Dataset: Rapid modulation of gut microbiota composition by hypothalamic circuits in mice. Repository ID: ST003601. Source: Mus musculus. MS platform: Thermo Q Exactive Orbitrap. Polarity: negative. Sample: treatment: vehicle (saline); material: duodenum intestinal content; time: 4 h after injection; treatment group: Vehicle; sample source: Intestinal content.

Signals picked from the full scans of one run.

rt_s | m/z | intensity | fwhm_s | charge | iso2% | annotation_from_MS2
641 | 111.0213 | 1.1e6 | 80 | - | - |
644 | 118.9320 | 2.0e6 | 16 | - | - |
644 | 209.0672 | 9.4e5 | 70 | - | - |
648 | 128.9609 | 1.3e8 | 16 | - | - |
648 | 130.9588 | 1.1e7 | 16 | 1 | - |
648 | 296.8822 | 9.1e6 | 13 | 1 | 21 |
648 | 212.9215 | 8.1e6 | 13 | 1 | 14 |
648 | 380.8437 | 4.3e6 | 13 | - | - |
648 | 464.8047 | 1.7e6 | 13 | - | - |
648 | 382.8416 | 1.2e6 | 13 | - | - |
648 | 548.7648 | 9.3e5 | 13 | - | - |
654 | 91.0044 | 2.0e8 | 42 | 1 | - |
654 | 207.9692 | 1.0e7 | 10 | - | - |
657 | 124.0086 | 3.3e8 | 13 | 1 | 5 |
657 | 249.0221 | 4.6e7 | 10 | - | - |
657 | 125.0080 | 2.4e6 | 10 | - | - |
657 | 125.0056 | 1.1e6 | 10 | - | - |
660 | 130.0885 | 1.6e6 | 51 | 1 | - |
664 | 164.0726 | 1.1e6 | 61 | 1 | - |
664 | 148.0449 | 9.6e5 | 61 | - | - |
664 | 130.0521 | 8.8e5 | 16 | - | - |
667 | 61.9883 | 4.9e6 | 13 | - | - |
667 | 231.9319 | 3.7e6 | 16 | - | - |
667 | 331.1623 | 3.3e6 | 10 | - | - |
667 | 345.1780 | 1.3e6 | 13 | - | - |
667 | 126.9372 | 1.0e6 | 16 | - | - |
667 | 82.9724 | 1.0e6 | 38 | - | - |
667 | 160.0626 | 9.0e5 | 13 | - | - |
667 | 375.1885 | 8.5e5 | 10 | - | - |
670 | 118.0523 | 5.2e7 | 13 | - | - |
670 | 133.0155 | 5.2e7 | 26 | - | - | C4H5O5-
670 | 123.0628 | 1.2e7 | 13 | - | - |
670 | 135.0312 | 2.4e6 | 16 | - | - | C5H3N4O-
670 | 304.1512 | 2.2e6 | 10 | - | - | C12H22N3O6-
670 | 91.0016 | 1.4e6 | 45 | - | - |
670 | 115.0050 | 1.3e6 | 29 | - | - |
670 | 274.1405 | 1.2e6 | 13 | - | - |
673 | 302.1356 | 2.3e6 | 13 | - | - |
676 | 130.0634 | 1.3e8 | 13 | 1 | - |
676 | 88.0410 | 3.0e7 | 9 | 1 | - |
